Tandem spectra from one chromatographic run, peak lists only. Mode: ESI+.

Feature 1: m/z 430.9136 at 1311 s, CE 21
m/z	Rel. Int.
60.0808	4
64.9774	5
98.9844	4
158.9640	100
430.9178	17

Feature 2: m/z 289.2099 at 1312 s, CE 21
m/z	Rel. Int.
88.1120	100
90.9768	17
220.9344	23

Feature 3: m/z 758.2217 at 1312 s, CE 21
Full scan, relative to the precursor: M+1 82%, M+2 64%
m/z	Rel. Int.
121.0311	3
139.0228	3
149.0450	10
159.8313	2
167.0551	3
221.0849	5
225.0436	4
239.0952	6
281.0512	12
299.0621	24
318.1875	2
325.7312	2
326.9638	3
341.0188	6
355.0698	12
359.0289	11
415.0364	12
429.0894	12
479.9697	3
503.1075	10
551.0035	3
758.2219	100

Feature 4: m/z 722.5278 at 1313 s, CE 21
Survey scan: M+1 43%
m/z	Rel. Int.
108.8942	4
219.9688	4
228.1580	4
255.8904	4
278.0435	5
369.9738	5
495.2647	12
517.0417	5
551.3262	24
583.9100	5
607.3920	20
641.0228	5
663.4541	32
722.5276	100

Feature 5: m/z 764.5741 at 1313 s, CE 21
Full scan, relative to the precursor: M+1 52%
m/z	Rel. Int.
102.1277	100
764.5739	37

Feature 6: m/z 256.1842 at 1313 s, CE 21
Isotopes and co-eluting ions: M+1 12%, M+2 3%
m/z	Rel. Int.
125.1073	1
194.0092	3
256.1840	100

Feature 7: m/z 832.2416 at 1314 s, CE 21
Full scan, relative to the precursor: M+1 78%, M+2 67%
m/z	Rel. Int.
99.0943	5
105.0699	5
149.0449	9
158.9645	6
205.1415	5
221.0848	14
237.1774	6
239.0954	9
281.0515	11
299.0620	17
355.0705	55
359.0300	7
415.0370	7
429.0886	7
485.0635	6
806.6585	5
832.2404	100

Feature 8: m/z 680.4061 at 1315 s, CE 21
m/z	Rel. Int.
73.0284	24
88.1120	24
89.0599	29
99.9112	10
133.0860	22
134.0908	10
136.1181	15
172.0390	11
177.1122	12
245.8900	10
467.1618	13
680.4058	100

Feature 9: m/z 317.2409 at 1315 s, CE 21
m/z	Rel. Int.
77.0301	14
102.1277	100
111.1014	14
231.0744	15
244.0999	17
306.2029	15

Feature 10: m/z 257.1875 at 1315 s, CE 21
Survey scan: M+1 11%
m/z	Rel. Int.
116.1107	1
126.9204	1
195.0123	1
257.1875	100

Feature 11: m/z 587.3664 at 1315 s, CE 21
m/z	Rel. Int.
133.0856	12
142.1126	13
183.1176	11
531.2449	10
587.3677	100

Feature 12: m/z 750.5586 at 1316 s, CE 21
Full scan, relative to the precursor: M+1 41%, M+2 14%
m/z	Rel. Int.
88.1120	100
750.5586	58

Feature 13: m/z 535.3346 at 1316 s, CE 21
m/z	Rel. Int.
131.0517	14
132.8891	12
133.0858	19
197.0780	13
330.8453	33
401.2126	12
526.8209	29
535.3354	100

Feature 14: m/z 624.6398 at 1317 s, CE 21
m/z	Rel. Int.
88.1120	100
152.1034	11
188.0079	10
216.9230	12
221.0849	18
233.0117	14
242.8824	11
295.1042	17
310.3094	11
387.3306	10
403.3083	11
432.0398	12
482.2034	11
537.5356	14
624.6331	51

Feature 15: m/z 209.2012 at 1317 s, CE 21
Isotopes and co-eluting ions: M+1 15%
m/z	Rel. Int.
149.0233	2
209.2011	100

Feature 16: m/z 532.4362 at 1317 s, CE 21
m/z	Rel. Int.
73.0283	39
142.1225	100
144.0102	41
171.9871	43
174.8571	49
344.7131	50
426.0235	43
427.0659	43
437.3900	43

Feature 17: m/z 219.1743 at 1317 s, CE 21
m/z	Rel. Int.
152.1959	4
161.1620	4
219.1742	100

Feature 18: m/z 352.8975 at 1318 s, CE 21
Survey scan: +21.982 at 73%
m/z	Rel. Int.
61.9942	31
80.9480	100
143.9816	33
158.9641	40
177.1669	30
180.1010	31
232.1939	29
306.9319	40

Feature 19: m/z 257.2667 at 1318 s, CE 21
m/z	Rel. Int.
56.9622	2
104.9970	2
177.0692	2
195.0127	4
196.0054	4
217.7876	2
257.2670	100

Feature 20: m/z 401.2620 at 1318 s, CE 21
m/z	Rel. Int.
63.0934	44
89.0599	62
99.8555	43
109.9496	56
162.8673	45
232.2487	48
286.3003	44
392.7486	100
401.2613	50

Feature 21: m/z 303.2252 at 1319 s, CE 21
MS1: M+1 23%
m/z	Rel. Int.
53.9957	20
62.9439	20
102.1276	100
179.9791	21

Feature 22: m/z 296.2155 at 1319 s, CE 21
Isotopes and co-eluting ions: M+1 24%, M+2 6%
m/z	Rel. Int.
65.0725	8
65.8858	7
75.9627	8
90.9766	14
94.8679	7
125.1072	35
126.1106	25
184.1288	8
207.1856	42
208.1890	100
237.7971	8
293.0805	9

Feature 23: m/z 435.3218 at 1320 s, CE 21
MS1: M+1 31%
m/z	Rel. Int.
53.3192	87
55.4623	85
66.0111	80
116.7331	97
242.9949	85
245.6346	100
387.8530	82
419.6042	83

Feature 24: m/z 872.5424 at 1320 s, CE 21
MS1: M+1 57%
m/z	Rel. Int.
102.1069	5
133.0859	19
137.1697	6
146.9096	6
147.8778	6
199.8428	7
203.8208	6
209.1902	6
209.2012	29
248.9389	6
269.3043	7
303.0537	7
339.0772	6
348.7085	6
824.2667	7
855.5179	7
872.5446	100

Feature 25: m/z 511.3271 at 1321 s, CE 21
m/z	Rel. Int.
131.9294	6
133.0858	41
158.9643	11
177.1123	23
181.7956	6
199.1253	11
221.1381	11
263.7572	5
325.7827	5
331.7594	6
353.4141	5
502.8132	30
503.3137	9
511.3274	100

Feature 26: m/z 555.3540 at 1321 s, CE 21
m/z	Rel. Int.
133.0859	33
177.1123	8
221.1392	6
411.7192	5
450.4321	6
531.2449	5
546.8401	12
547.3434	6
550.4454	6
550.4989	6
555.3536	100

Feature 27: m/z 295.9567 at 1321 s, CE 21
m/z	Rel. Int.
90.9766	26
125.1072	48
203.0854	7
207.1855	100
295.9568	6

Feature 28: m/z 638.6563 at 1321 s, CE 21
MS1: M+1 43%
m/z	Rel. Int.
73.8936	18
102.1277	100
103.0933	15
384.3643	15
576.0445	14

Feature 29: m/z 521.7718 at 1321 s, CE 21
m/z	Rel. Int.
133.0858	48
268.9525	34
280.8477	29
330.8444	100
370.0129	24
458.4106	28
460.1029	27
521.7723	59

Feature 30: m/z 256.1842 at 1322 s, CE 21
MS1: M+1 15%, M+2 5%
m/z	Rel. Int.
120.0032	1
125.1075	1
194.0093	5
256.1840	100

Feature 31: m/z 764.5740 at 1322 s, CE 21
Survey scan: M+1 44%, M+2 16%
m/z	Rel. Int.
102.1276	100
764.5734	32

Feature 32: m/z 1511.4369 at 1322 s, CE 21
m/z	Rel. Int.
559.0517	86
717.0894	78
777.1258	100
953.4893	91

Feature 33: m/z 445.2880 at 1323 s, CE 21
m/z	Rel. Int.
133.0860	49
138.8765	18
165.8888	16
173.9086	17
177.1121	31
199.1251	20
221.1390	21
290.3053	16
294.1866	16
341.0168	24
359.0286	48
429.0883	38
436.7742	72
437.2770	30
445.2890	100

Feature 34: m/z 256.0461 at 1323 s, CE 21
m/z	Rel. Int.
120.0031	8
125.1073	8
194.0093	69
256.0459	100

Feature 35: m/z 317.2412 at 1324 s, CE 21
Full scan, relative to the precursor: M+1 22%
m/z	Rel. Int.
102.1278	100
111.9454	47
216.0002	37

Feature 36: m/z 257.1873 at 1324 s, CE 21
m/z	Rel. Int.
50.9150	1
58.0298	1
130.9820	1
134.0319	1
195.0126	3
196.0050	3
254.9608	1
257.1874	100

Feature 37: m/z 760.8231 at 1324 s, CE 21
m/z	Rel. Int.
92.0557	26
105.0126	22
123.1585	25
149.0450	39
184.0735	93
216.9244	45
221.0843	31
281.0504	31
299.0617	100
300.0628	32
301.0600	53
355.0681	40
359.0276	36
417.0341	38
431.0827	36
503.1067	30
505.1085	44
706.3407	25

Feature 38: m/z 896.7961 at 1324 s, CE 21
m/z	Rel. Int.
100.9278	21
138.9052	21
203.0856	100
216.9237	29
226.9523	44
284.9113	20
382.8402	21
434.2650	26
509.3465	19
815.0703	22

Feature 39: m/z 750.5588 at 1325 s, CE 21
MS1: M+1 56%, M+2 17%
m/z	Rel. Int.
88.1121	100
750.5583	53

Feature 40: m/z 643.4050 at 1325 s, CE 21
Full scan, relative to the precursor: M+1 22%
m/z	Rel. Int.
146.1169	5
177.1125	13
221.1386	8
228.7956	6
229.1154	4
237.9446	4
242.9568	5
286.2041	5
313.9281	6
480.6615	5
553.6220	5
634.8894	8
643.4062	100

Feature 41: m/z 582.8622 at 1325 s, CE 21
m/z	Rel. Int.
86.0157	79
103.8598	70
133.0861	73
200.2033	78
206.1362	77
217.8013	81
303.8676	80
310.9122	100
333.0011	81
365.1963	82

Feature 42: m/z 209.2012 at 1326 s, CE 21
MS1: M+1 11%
m/z	Rel. Int.
149.0234	2
209.2010	100

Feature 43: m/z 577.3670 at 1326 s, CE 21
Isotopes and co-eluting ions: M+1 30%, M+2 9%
m/z	Rel. Int.
127.1049	4
133.0859	35
148.1687	4
155.0992	9
177.1123	11
199.1254	5
221.1386	9
324.8062	4
568.8524	12
569.3586	6
577.3668	100

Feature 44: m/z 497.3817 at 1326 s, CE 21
m/z	Rel. Int.
64.7773	13
68.3204	12
78.6678	13
86.7008	12
110.7780	13
111.6344	13
156.5207	12
156.6146	12
225.9520	12
235.3305	14
497.3811	100

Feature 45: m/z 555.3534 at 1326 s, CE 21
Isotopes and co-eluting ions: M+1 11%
m/z	Rel. Int.
133.0861	100
165.0201	53
216.9237	74
547.7045	53

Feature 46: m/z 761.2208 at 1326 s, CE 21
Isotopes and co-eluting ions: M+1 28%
m/z	Rel. Int.
119.9055	7
139.9890	7
147.0457	7
170.0480	8
184.0733	36
216.9239	10
298.0962	7
302.0599	8
303.3397	8
360.0286	9
426.8755	8
761.2202	100

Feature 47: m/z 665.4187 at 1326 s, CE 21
m/z	Rel. Int.
177.1123	7
221.1384	10
319.9182	5
411.3770	6
465.3643	6
553.3373	7
665.4162	100

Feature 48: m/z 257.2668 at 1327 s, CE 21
m/z	Rel. Int.
117.0067	2
186.1432	2
195.0129	5
196.0053	2
202.0866	2
235.8214	2
257.2674	100

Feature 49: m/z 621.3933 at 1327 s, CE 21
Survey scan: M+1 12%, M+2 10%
m/z	Rel. Int.
133.0858	33
168.1072	7
177.1125	16
182.0572	4
221.1393	13
261.2125	5
275.7860	5
415.7556	5
475.9714	5
601.0128	5
612.8805	12
613.3820	18
621.3938	100

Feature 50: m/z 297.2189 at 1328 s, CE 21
m/z	Rel. Int.
71.9354	4
125.1073	14
126.1108	6
132.9111	4
207.1857	13
208.1892	41
264.0567	4
267.0727	4
297.2189	100

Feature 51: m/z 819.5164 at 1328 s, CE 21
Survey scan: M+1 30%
m/z	Rel. Int.
86.0628	84
99.0605	73
122.8599	77
176.0967	74
203.0853	96
311.3529	77
625.0276	80
697.3184	94
819.5139	100

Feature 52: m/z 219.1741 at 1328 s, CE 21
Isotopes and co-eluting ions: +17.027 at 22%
m/z	Rel. Int.
82.8667	3
131.0290	3
219.1741	100

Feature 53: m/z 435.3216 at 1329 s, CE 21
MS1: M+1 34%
m/z	Rel. Int.
273.8957	80
282.8186	93
342.0062	100
435.3250	96

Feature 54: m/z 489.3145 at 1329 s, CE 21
m/z	Rel. Int.
133.0859	19
177.1123	22
197.9283	9
221.1390	13
228.1592	9
377.1872	12
433.2510	20
444.8602	8
480.8020	20
489.3148	100

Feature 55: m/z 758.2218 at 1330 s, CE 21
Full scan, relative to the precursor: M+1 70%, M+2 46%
m/z	Rel. Int.
88.9226	2
116.1246	2
149.0448	8
184.0732	4
221.0846	5
225.0426	3
226.2181	2
281.0512	13
299.0616	23
341.0183	7
344.9757	4
355.0699	10
359.0291	13
415.0352	13
429.0885	14
491.1836	2
502.6508	2
503.1089	11
645.0573	2
685.4883	2
758.2212	100

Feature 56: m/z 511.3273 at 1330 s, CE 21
m/z	Rel. Int.
109.1034	11
117.9911	10
133.0859	28
142.0582	13
158.9647	16
177.1121	31
206.7579	11
229.2060	12
307.9211	10
309.2945	11
328.4002	12
375.9329	11
464.8854	10
497.5898	14
502.8147	27
511.3274	100

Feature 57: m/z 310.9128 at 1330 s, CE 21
m/z	Rel. Int.
125.1073	69
149.1470	7
149.9124	7
174.9380	12
207.1855	100
208.1887	11
241.1816	7
271.8186	8

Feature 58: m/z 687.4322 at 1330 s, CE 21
m/z	Rel. Int.
147.1956	6
160.0701	7
177.1122	16
203.0853	36
266.2078	6
357.0692	7
403.0261	7
431.0896	12
432.0874	13
445.1269	7
613.4943	7
637.3859	8
637.7559	6
643.8691	6
687.4338	100

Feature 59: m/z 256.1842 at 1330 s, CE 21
m/z	Rel. Int.
120.0031	3
125.1074	1
194.0092	7
256.1840	100

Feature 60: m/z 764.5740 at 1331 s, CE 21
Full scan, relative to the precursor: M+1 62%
m/z	Rel. Int.
102.1277	100
133.0865	4
764.5733	43

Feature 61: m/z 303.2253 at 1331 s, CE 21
m/z	Rel. Int.
81.0921	24
102.1278	100
144.1364	24
236.8330	23

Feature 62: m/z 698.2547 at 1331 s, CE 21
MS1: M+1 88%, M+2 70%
m/z	Rel. Int.
85.0837	19
149.0449	20
221.0848	41
239.0954	34
295.1029	37
369.1218	28
698.2532	100

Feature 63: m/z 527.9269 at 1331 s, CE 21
m/z	Rel. Int.
75.8987	78
78.0145	69
120.0031	100
207.0396	82
239.0924	82
239.1077	77
246.0182	82
255.9775	85
282.8924	79

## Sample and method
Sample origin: Homo sapiens; human cytomegalovirus
Mass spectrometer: Thermo Orbitrap Exploris 240
Time: 72 hours post infection
Material: cultured primary fibroblast cells
Method: positive mode, reversed phase C18
Treatment: HCMV infection with vehicle (water)
Strain: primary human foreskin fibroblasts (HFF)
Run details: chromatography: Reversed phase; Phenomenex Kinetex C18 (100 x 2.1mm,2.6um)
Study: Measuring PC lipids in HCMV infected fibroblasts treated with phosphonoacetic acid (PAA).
